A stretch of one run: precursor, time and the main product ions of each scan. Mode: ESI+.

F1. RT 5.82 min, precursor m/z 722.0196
250.9903 20
333.9906 20
398.2279 21
412.1529 25
507.0217 27
555.1470 32
560.1238 29
574.2740 60
600.1779 23
614.1394 27
690.3337 38
702.0645 22
703.1946 51
704.2241 55
704.4851 40
705.3480 37
712.1779 24
720.3800 100

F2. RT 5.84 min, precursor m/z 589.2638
321.7078 29
321.9802 58
338.0033 32
363.8691 23
382.9281 25
393.0199 100
393.9862 37
398.0013 60
398.2170 40
399.2352 39
467.0082 27
494.5851 25
534.0464 28
540.1393 32
542.3176 27
543.1102 30
558.3163 27
580.9028 25

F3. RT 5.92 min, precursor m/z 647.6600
500.2361 7
501.2668 4
557.2787 26
558.2635 9
575.2657 6
576.3793 4
585.2665 19
586.2690 6
601.3736 18
603.2949 100
604.3051 27
605.2868 5
611.3296 8
619.3294 12
620.3571 5
629.2586 82
630.2483 29
631.3046 4

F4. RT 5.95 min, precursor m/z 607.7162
209.0377 1
291.9785 1
322.0259 1
381.1749 1
393.0382 4
405.0114 1
476.1297 13
477.1529 5
494.1984 1
544.1405 2
545.2127 1
562.2995 2
563.2459 2
571.2652 5
579.2416 2
589.2797 100
590.2411 30

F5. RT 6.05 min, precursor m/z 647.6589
500.2060 9
506.2211 6
557.2627 24
558.2421 9
575.3033 9
585.2875 18
586.2454 6
601.3134 20
602.3916 5
603.2770 100
604.2567 33
605.3035 7
611.2240 9
619.3064 17
620.3140 7
629.2772 81
630.2720 31
631.2707 5

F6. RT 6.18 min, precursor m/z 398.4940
126.1167 76
128.0760 22
128.9941 22
133.0981 41
141.9870 23
145.0113 23
157.0333 96
159.0213 40
169.0634 38
175.0704 31
182.9883 34
197.0721 36
211.0523 33
253.0340 80
327.1994 92
380.0371 34
382.0627 100
383.1215 57

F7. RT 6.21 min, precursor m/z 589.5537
181.0670 12
182.0185 4
197.0233 2
209.0217 19
210.0422 3
268.0120 10
269.0007 2
293.9019 6
294.0927 2
322.0103 100
323.0211 10
353.1201 2
381.0787 17
392.4244 2
392.9929 63
393.9975 6
405.0436 3
476.1189 4

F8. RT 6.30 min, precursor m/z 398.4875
128.9815 24
133.0105 43
142.0221 28
145.0846 34
156.8180 39
159.0529 40
164.0531 61
168.9592 25
184.8968 47
192.8338 25
197.1072 39
212.0837 53
253.0397 88
327.1207 49
335.8985 54
340.2726 48
368.0173 48
383.0550 100

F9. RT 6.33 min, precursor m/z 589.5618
181.0235 9
182.0976 8
208.9636 16
249.0245 11
321.6880 17
321.9872 100
322.9388 23
352.9820 8
365.1197 9
381.0424 27
392.6781 10
393.0551 90
394.0276 8
436.9954 8
476.0782 9
506.3845 9
531.9927 9
572.3114 12

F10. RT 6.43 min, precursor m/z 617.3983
320.0018 11
405.0693 10
476.1146 36
476.7098 8
477.1786 10
500.2328 25
504.1741 15
518.2435 12
556.1577 10
566.2092 9
571.2820 41
572.2047 11
589.2664 100
590.2416 23
597.0762 13
599.3339 43
600.2935 21
601.2445 10

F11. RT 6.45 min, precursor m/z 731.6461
302.9407 59
373.6818 23
458.8918 22
625.2315 100
626.1797 25
647.2392 49
650.2216 25
671.3157 63
672.3315 56
683.2644 98
684.1407 25
686.1372 30
711.0575 22
712.0447 21
712.3409 34
713.0908 32
713.2983 21
714.2217 54

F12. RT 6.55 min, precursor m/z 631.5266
469.0219 10
472.7728 16
490.2134 37
491.1494 14
500.2099 21
518.1207 30
519.2878 10
533.2104 9
547.0219 8
559.2731 9
585.2412 35
586.3601 10
587.2727 15
596.0521 12
603.2731 100
604.3047 26
613.2253 94
614.1108 13

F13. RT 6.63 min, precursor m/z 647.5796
368.0210 8
500.2267 9
557.2788 22
558.1476 9
575.2463 20
583.1256 14
585.2311 18
601.2654 32
603.2423 100
604.3286 31
611.1996 8
612.2990 9
620.3226 10
627.2308 20
629.2397 79
629.4073 26
630.1487 17
631.1965 10

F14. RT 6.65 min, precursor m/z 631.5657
377.0465 22
387.0416 22
433.0704 26
466.9445 22
490.2649 82
492.9276 94
493.9311 54
500.2195 63
559.1404 36
585.3105 51
586.3460 68
587.8970 24
603.2555 100
604.3367 29
611.1477 39
612.1289 37
613.2346 84
615.1822 25

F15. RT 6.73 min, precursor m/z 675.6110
538.8993 5
585.2910 33
586.2933 11
587.1954 7
603.2964 8
613.2434 8
614.3416 6
629.3395 14
630.2633 13
631.2880 100
632.3514 45
633.3176 13
639.1832 11
647.3194 10
648.3704 8
657.3142 70
658.3551 26
659.3810 6

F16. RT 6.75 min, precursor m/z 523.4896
272.8503 12
284.9083 27
300.9686 22
316.9009 56
332.8968 10
382.9094 42
396.9284 12
399.9643 40
400.9847 52
440.9179 13
441.8328 11
460.9801 11
477.0257 25
479.0200 100
479.9449 27
481.0046 13
505.0145 27
506.1131 15

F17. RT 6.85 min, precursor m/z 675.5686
415.0854 6
528.1402 11
585.2731 29
586.2410 7
603.3203 13
611.3446 7
613.2755 13
614.3935 7
629.3209 12
630.3012 10
631.3009 100
632.2819 29
639.2191 6
639.3893 6
640.2013 5
647.3535 20
657.3190 80
658.3186 22

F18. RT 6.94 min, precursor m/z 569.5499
353.0017 13
354.0285 2
509.1640 100
510.1465 26
511.1921 4

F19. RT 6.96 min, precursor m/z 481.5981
164.9548 15
191.0251 26
254.9723 17
282.9390 19
286.9548 18
324.9409 48
390.9278 19
394.9641 41
396.0353 28
419.0316 34
420.9536 66
421.8719 24
434.9697 15
437.0241 81
453.0580 14
462.9978 100
463.9411 27
464.9466 34

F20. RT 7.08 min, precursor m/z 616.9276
181.0587 10
208.9925 25
293.2197 9
295.9973 7
322.0228 100
322.9607 7
368.0166 19
393.0546 43
409.0282 9
421.0553 60
422.0147 15
504.1524 9
515.1703 15
556.2184 6
567.9932 7
572.2350 7
597.1228 12
599.1876 8

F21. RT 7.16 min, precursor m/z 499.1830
164.9123 4
176.8833 7
191.0237 9
212.9772 5
214.9476 8
238.0218 7
256.8657 5
283.0393 7
285.0021 100
286.0394 24
419.0523 7
436.9682 32
437.9637 13
453.0735 8
462.9955 10
469.1579 5
479.9570 6
481.0029 21

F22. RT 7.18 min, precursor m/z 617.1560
181.0667 7
209.0025 19
321.9998 100
323.0102 13
354.9605 4
393.0512 29
409.0978 9
409.9817 7
421.0598 99
421.9696 9
436.9906 4
501.1352 7
550.1366 6
553.3185 4
556.5538 4
571.1356 6
596.9851 7
599.1105 9

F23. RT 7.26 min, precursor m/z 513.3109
190.9893 8
269.0499 2
285.0604 23
286.0365 3
296.9913 2
298.9951 2
419.0326 4
434.9454 2
437.0086 31
437.9939 8
451.0079 2
463.0019 88
463.9969 32
466.9298 2
481.0275 72
482.0094 23
495.0213 100
496.0140 29

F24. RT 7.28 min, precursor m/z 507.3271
228.9280 17
268.2220 17
415.6567 20
417.0050 23
444.9442 17
460.9774 20
463.1085 24
482.1142 15
483.4239 26
483.6665 48
484.0178 30
484.4475 58
485.1157 30
485.2924 16
485.9200 42
487.0803 20
488.9779 100
490.1336 32

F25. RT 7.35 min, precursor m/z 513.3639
285.0050 40
286.0303 9
297.0213 4
298.9699 2
306.8967 2
418.9647 3
434.8414 3
437.0228 23
437.8929 4
450.9682 2
453.1357 2
462.9600 40
463.9256 12
481.0280 55
482.0174 17
494.2670 2
495.0319 100
496.0291 27

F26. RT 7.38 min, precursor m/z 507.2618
174.9280 14
196.0842 17
228.1467 14
228.9605 28
268.1474 12
314.7096 18
343.8964 14
382.1385 16
384.7408 12
417.1126 15
424.8551 15
460.2671 13
460.8956 15
470.8810 17
478.9910 12
484.5237 21
489.0233 100
490.0847 42

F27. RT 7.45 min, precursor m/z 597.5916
190.9350 20
219.9893 29
283.0587 16
284.0110 34
284.9897 50
285.9570 16
351.9682 41
352.1570 21
379.9537 16
402.0166 34
434.9798 90
435.8954 87
436.9995 73
489.0887 35
543.0853 36
546.9286 17
579.0667 100
580.0349 34

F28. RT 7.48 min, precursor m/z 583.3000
352.9906 25
377.8030 24
407.8967 36
436.9418 36
438.8651 24
463.0223 35
489.0426 26
501.0229 36
508.1163 36
509.1142 100
510.1984 39
519.6154 24
536.0259 29
540.1155 25
563.0084 61
563.1797 27
564.1732 47
565.0636 58

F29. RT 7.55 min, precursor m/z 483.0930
190.9538 5
285.0242 32
286.0229 10
307.0095 3
353.0121 9
377.0833 8
395.0194 100
396.0152 23
402.9877 3
420.9926 79
421.9961 37
436.9761 5
438.9874 14
462.9846 7
463.9426 4
464.5542 3
464.9985 83
465.9620 19

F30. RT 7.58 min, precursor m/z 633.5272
224.9450 7
258.9960 6
336.9937 45
352.9550 9
354.9749 57
355.9603 9
561.1047 6
569.0551 8
579.0868 10
580.0416 5
587.1351 8
595.0105 5
597.1856 39
598.0805 10
613.0084 6
615.1924 100
616.1090 42
617.2227 5

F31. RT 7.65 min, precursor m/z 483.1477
164.9091 6
190.9070 17
226.9377 7
285.0658 22
286.0441 7
324.9694 6
352.9621 10
377.1485 12
395.0469 100
396.0129 21
420.9542 82
422.0043 38
436.9180 15
439.0238 30
462.9502 31
463.9739 8
464.9792 65
465.9574 25

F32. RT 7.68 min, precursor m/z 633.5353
215.9906 19
224.9419 20
336.9100 65
337.9841 45
354.9671 88
356.0349 25
435.1728 19
468.9917 16
559.1023 19
585.1823 17
597.1527 34
598.2256 31
603.1727 18
613.1478 56
614.2414 15
615.0993 91
615.3078 32
616.1533 100

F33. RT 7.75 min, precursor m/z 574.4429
164.9676 1
191.0522 4
277.9916 1
285.0182 55
285.9991 10
296.9943 2
420.9871 100
421.9662 24
446.9699 13
447.9595 3
464.9958 27
465.9836 5
511.0225 1
519.9602 1
530.1385 3
531.1168 2
556.0506 3
557.1803 1

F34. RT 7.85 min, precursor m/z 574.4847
190.9433 6
256.9647 4
285.0045 56
286.0411 31
379.8657 4
404.0457 4
420.9752 100
422.0272 27
428.8342 4
446.9920 36
447.9555 4
448.1106 4
464.9212 22
465.9336 8
493.0209 4
501.1475 5
528.0533 4
530.1119 10

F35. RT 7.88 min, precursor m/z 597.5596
285.0427 30
349.9595 19
421.0310 20
434.0222 41
436.0297 24
442.9196 19
464.8938 21
465.0730 42
473.7095 19
509.0858 100
510.1320 50
512.9420 28
515.2107 23
538.1331 23
551.0361 40
568.1157 20
577.0109 56
579.1382 47

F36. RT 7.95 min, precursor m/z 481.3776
190.9654 5
236.9771 2
282.9969 2
298.9600 1
394.9653 4
395.9839 2
400.9095 1
418.9949 3
420.9724 18
421.9903 3
434.9742 1
436.9979 8
437.8990 2
445.0039 1
448.9720 2
463.0046 100
463.9782 28
464.9819 2

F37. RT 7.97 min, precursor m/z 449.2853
161.0054 2
163.0310 3
164.9104 2
176.9514 2
191.0255 9
205.0609 1
268.9428 2
282.9298 2
283.9908 1
285.0149 16
285.9649 2
297.0381 2
336.9711 1
403.0138 3
412.9917 2
421.0786 6
430.9632 100
431.9390 28

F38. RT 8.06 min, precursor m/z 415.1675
117.0458 3
119.0653 100
120.0168 10
127.0411 6
133.0175 15
144.9879 2
151.0196 4
152.0218 1
198.9116 1
246.8993 4
250.8949 2
251.1532 1
258.9216 4
276.8981 8
279.0233 3
294.9102 19
295.9356 1
397.0581 11

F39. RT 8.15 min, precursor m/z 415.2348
115.0550 2
117.0073 4
119.0350 100
120.0409 9
127.0060 8
132.9934 12
134.0408 2
150.9666 2
199.0122 2
246.8328 4
250.9516 2
258.8652 3
276.9415 9
278.9139 4
294.8882 26
296.0172 2
397.0513 13
397.9740 1

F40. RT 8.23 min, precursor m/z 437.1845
137.0457 4
152.9503 4
162.9389 6
176.9280 3
181.9599 2
190.9932 23
200.9357 2
216.9359 2
231.0714 5
244.8953 4
269.8676 5
284.9767 100
285.9993 10
296.9947 9
302.9128 7
303.9344 2
417.0060 3
419.0321 30

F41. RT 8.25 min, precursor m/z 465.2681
164.9496 10
190.9445 25
210.9107 7
262.9986 7
284.9836 9
298.0165 6
376.9310 7
400.9163 7
404.9732 10
418.9543 10
419.9527 10
427.0815 7
436.9641 20
445.0757 71
446.2027 15
447.0118 100
448.0142 40
449.0485 6

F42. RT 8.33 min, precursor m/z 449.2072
162.9357 8
164.9531 10
177.0052 10
190.9806 63
203.0113 7
214.9664 9
256.9724 12
282.9875 12
284.0003 13
285.0104 100
286.0215 12
296.9871 17
402.9948 7
421.0302 32
421.9991 7
429.1673 15
430.9610 93
431.9868 26

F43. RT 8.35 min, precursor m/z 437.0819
153.0216 12
190.9202 29
191.9935 9
230.9660 10
236.9281 7
258.9173 12
270.9281 6
284.9724 76
285.1325 17
285.9189 23
286.1641 10
302.8760 100
303.0328 15
304.0084 22
403.9279 9
418.8818 18
419.1068 9
419.8816 10

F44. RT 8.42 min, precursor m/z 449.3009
162.9796 10
190.9732 45
191.9063 12
204.9114 11
215.0011 8
215.9191 14
246.9910 12
251.0573 10
264.9922 12
282.9809 11
283.9681 13
284.9712 100
297.0301 19
402.9654 9
421.0148 36
429.0847 10
430.9796 98
432.0127 30

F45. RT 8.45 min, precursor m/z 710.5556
309.9284 17
393.6529 8
437.0366 62
438.0211 49
448.8755 8
537.1488 24
565.0663 7
569.1469 15
625.9396 9
629.3264 14
646.2953 100
647.3165 23
650.1459 11
664.3734 9
664.9608 9
677.0442 8
690.9948 12
693.1265 16

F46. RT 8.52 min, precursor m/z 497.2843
190.9337 2
285.0241 13
286.1229 2
379.0500 1
382.0508 2
393.0103 3
403.0825 3
404.0198 1
411.0310 3
421.0191 90
422.0009 28
435.0722 5
446.9990 2
453.0234 100
454.0300 21
464.9654 20
465.9679 4
478.9699 2

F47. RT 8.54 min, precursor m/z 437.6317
135.0218 25
160.9353 48
176.9903 10
190.9123 41
200.8962 11
242.9902 10
249.1153 11
266.7090 14
279.1407 17
285.0441 100
296.9588 12
302.0125 25
302.9564 51
345.0710 18
390.8567 38
395.0213 11
418.0890 27
420.9283 12

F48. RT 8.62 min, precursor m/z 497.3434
190.9739 2
285.0168 18
285.9959 6
379.0775 2
393.0460 2
403.0155 7
404.0279 3
411.0096 3
420.9978 99
422.0084 28
434.9701 4
453.0247 100
454.0504 28
464.9725 19
465.8690 3
466.0766 3
477.0801 2
478.9278 4

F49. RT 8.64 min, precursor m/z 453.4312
157.9232 19
174.9987 100
176.9782 16
191.1016 23
194.9603 13
210.9593 14
247.9905 22
296.0864 24
313.8566 16
326.1088 18
337.8657 14
368.9294 58
370.8968 15
406.8283 14
421.0232 79
422.0949 20
432.9602 14
436.0740 54

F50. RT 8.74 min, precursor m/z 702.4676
214.0176 21
228.0948 25
383.2130 18
495.0382 51
588.1483 20
590.3091 20
618.2265 19
618.8636 20
620.1129 48
621.1387 26
638.3826 100
639.3619 55
664.3262 29
664.9777 19
682.6200 76
683.2649 24
683.5332 43
684.3797 25

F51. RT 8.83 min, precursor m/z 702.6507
209.9148 23
244.0218 20
261.9120 36
281.9906 21
383.1133 27
448.9951 24
507.0225 27
618.1088 22
618.6100 29
619.1196 36
638.2308 69
639.1763 23
639.9905 22
655.4904 25
682.1730 21
682.6083 100
683.2198 41
684.3955 29

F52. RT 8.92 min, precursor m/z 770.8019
244.0448 29
247.9363 10
262.0191 51
263.0003 10
265.9925 10
280.0524 10
347.9519 11
366.0206 9
427.0191 15
463.0749 15
509.0809 23
527.0874 100
528.0544 23
623.2308 20
678.3065 22
706.3073 32
707.2953 13
742.2856 11

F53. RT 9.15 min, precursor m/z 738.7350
674.3528 100
674.6039 21
675.2644 47
718.2121 1
719.3306 1

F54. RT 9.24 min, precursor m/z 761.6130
210.0409 2
464.0405 10
465.0631 5
470.9588 2
494.9907 2
504.0230 2
573.3038 2
625.0359 2
652.2716 14
653.3383 10
677.0930 2
678.8673 2
695.3570 8
697.3875 20
698.4229 8
716.3262 100
717.3302 25
744.1900 6

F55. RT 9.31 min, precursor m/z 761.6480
318.0524 15
352.1783 10
463.9756 31
465.0195 32
583.2405 13
598.1470 11
652.3592 16
677.2623 11
680.0991 10
695.3393 24
697.3785 12
698.2390 12
702.3803 10
716.3366 100
717.3502 14
724.2237 10
743.1733 19
743.3469 11

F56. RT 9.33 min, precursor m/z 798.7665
280.0069 5
374.1787 4
532.2281 5
568.1781 5
706.3363 5
714.3277 6
716.3145 79
717.2771 29
724.3352 5
734.3809 6
735.4362 4
762.2243 4
778.2812 14
778.4812 4
779.4049 17
780.2183 100
780.8768 10
781.2141 22

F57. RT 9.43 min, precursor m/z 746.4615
401.9319 29
469.9279 28
484.9624 43
529.2518 25
603.5581 26
645.1082 31
646.1937 72
662.2683 30
682.3629 31
700.2982 100
702.2656 97
725.2511 33
726.1722 39
726.9878 32
727.2437 49
728.2010 64
729.1165 27
730.2902 35

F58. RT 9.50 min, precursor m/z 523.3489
180.0134 25
180.9945 2
234.0016 14
234.9681 3
244.0018 67
244.9437 7
262.0036 100
262.9941 12
280.0062 30
280.9626 3
362.0084 82
363.0211 12
394.9810 7
422.9365 3
434.0767 2
439.9770 2
446.8904 2
495.1260 5

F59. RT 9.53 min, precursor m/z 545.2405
201.9470 3
215.9434 8
244.0048 9
265.9587 61
266.8541 4
267.0546 6
283.9184 15
285.0181 5
301.9526 3
321.9298 2
383.9511 100
385.0061 23
398.7722 2
501.1305 2
512.0492 2
525.0869 3
526.1708 2
528.3124 3

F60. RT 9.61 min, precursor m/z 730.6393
210.0279 23
228.1112 14
246.0769 15
275.9852 13
297.0097 16
347.8935 13
375.9897 48
376.9445 28
436.9416 15
472.9607 9
638.3571 11
656.2274 13
666.3843 100
667.3103 39
668.3150 14
670.1495 18
671.1939 15
713.2802 17

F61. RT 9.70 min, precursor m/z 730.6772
209.9978 2
265.9461 6
383.9941 13
397.0594 6
415.0857 4
458.0103 23
464.9895 2
545.0724 6
567.1809 6
619.2192 7
649.0535 2
658.2800 100
667.4232 3
693.2637 7
694.2703 2
700.3497 3
704.2428 3
713.2142 3

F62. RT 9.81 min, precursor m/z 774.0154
383.8937 10
385.8983 11
412.9354 12
413.9545 33
415.8959 35
539.0114 13
609.0940 26
610.0961 20
713.2831 32
714.2816 18
715.2654 9
717.2352 11
725.3124 8
742.3007 93
743.2670 100
744.2649 27
745.2430 16
755.3090 17

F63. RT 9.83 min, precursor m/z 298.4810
138.9864 6
243.0212 40
267.9293 20
268.2609 100
269.2092 42
270.0802 14
282.0845 30

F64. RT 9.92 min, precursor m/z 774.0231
412.9626 8
413.9199 16
414.9774 11
415.9722 21
596.0969 7
609.1533 22
610.1340 24
713.2870 13
714.2665 8
725.3268 10
742.2770 100
743.2656 85
744.2610 24
745.2903 13
754.2973 12
755.2819 11
757.2894 10
771.4931 9

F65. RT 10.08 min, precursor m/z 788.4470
265.9790 17
293.9653 18
365.9553 35
384.0245 77
385.0150 14
527.1117 100
528.1265 30
545.1170 19
555.0924 86
556.1014 20
571.1077 17
627.2010 99
628.2331 28
645.2730 34
728.3080 94
729.3027 32
768.2975 42
769.3418 13

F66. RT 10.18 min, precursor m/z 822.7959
265.9902 10
281.9578 6
283.9944 4
384.0272 75
384.9956 16
399.9958 41
401.0018 9
401.9940 7
545.1375 17
546.1378 5
561.1689 33
562.1622 12
645.2660 39
646.2519 11
661.2621 100
662.2468 27
663.2227 6
802.3243 4

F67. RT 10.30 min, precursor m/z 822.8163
266.0101 4
383.9874 19
384.9800 4
400.0063 16
400.9951 4
402.0465 4
561.1140 6
563.2253 5
599.2239 7
603.1561 7
645.2289 7
661.2585 37
662.2946 10
663.2996 11
736.2957 5
764.3286 100
765.3015 38
766.3249 15

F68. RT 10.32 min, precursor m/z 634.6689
218.0137 15
291.0771 6
307.9991 36
336.0157 93
336.9636 15
354.0192 9
421.0441 54
422.0923 6
449.0312 23
491.1176 6
521.1542 100
522.1709 22
535.1383 5
549.1931 55
550.2357 16
616.8930 7
617.3033 93
618.3007 18

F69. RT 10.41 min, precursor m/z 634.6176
217.9651 7
247.0466 6
291.0846 14
308.0433 10
334.9799 16
335.9946 21
337.0056 7
421.0835 20
422.0957 8
435.0498 7
449.1248 10
521.2258 31
529.2483 8
549.1875 20
572.6841 8
616.9506 6
617.2957 100
618.2852 30

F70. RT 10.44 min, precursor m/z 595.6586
242.9634 12
270.9948 15
303.0081 24
331.0023 20
332.0335 11
335.0239 13
347.1396 9
469.0580 77
470.1400 10
483.0534 10
509.0695 46
510.0857 12
512.0012 100
513.0824 45
513.9528 31
552.9280 12
577.2362 23
578.4829 14

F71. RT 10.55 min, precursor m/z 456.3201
229.0489 3
231.0917 23
247.9662 3
249.8757 2
275.9887 2
287.1050 3
291.9514 4
293.9971 4
339.9883 2
386.0800 2
395.9431 2
414.0163 3
420.0137 4
421.0640 3
422.0520 3
436.0463 3
438.0497 100
439.0352 29

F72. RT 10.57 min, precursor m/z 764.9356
369.9955 29
444.9860 55
446.0023 24
517.0939 96
518.1039 29
545.0895 70
546.1510 27
617.2007 100
618.2102 45
646.2503 68
647.1690 21
664.1623 18
682.2986 57
683.3602 19
684.3554 32
692.2612 86
693.2171 28
718.4136 25

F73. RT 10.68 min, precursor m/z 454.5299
229.9727 36
230.9593 4
243.9684 2
255.9375 14
256.9713 2
257.9808 3
285.9548 8
286.1194 1
295.9505 2
298.0029 7
299.9819 2
313.9825 5
324.0117 3
340.0294 3
341.8674 1
436.0820 100
437.0526 30
438.0375 4

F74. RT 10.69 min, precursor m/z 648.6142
217.9741 11
249.9952 10
308.0066 11
322.0186 32
335.9940 43
350.0141 51
351.0340 10
421.0021 11
435.0844 48
436.0622 11
449.0819 14
463.0883 47
464.0974 16
535.1769 100
536.1376 28
549.1884 20
563.1930 46
564.2650 9

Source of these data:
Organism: Fungi
Mass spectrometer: amaZon X
Preparation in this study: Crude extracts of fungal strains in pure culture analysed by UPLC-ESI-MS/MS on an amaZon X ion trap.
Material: crude extract of pure fungal culture
Method: UPLC-ESI-MS/MS, amaZon X
Setting: root endosphere isolate
Title: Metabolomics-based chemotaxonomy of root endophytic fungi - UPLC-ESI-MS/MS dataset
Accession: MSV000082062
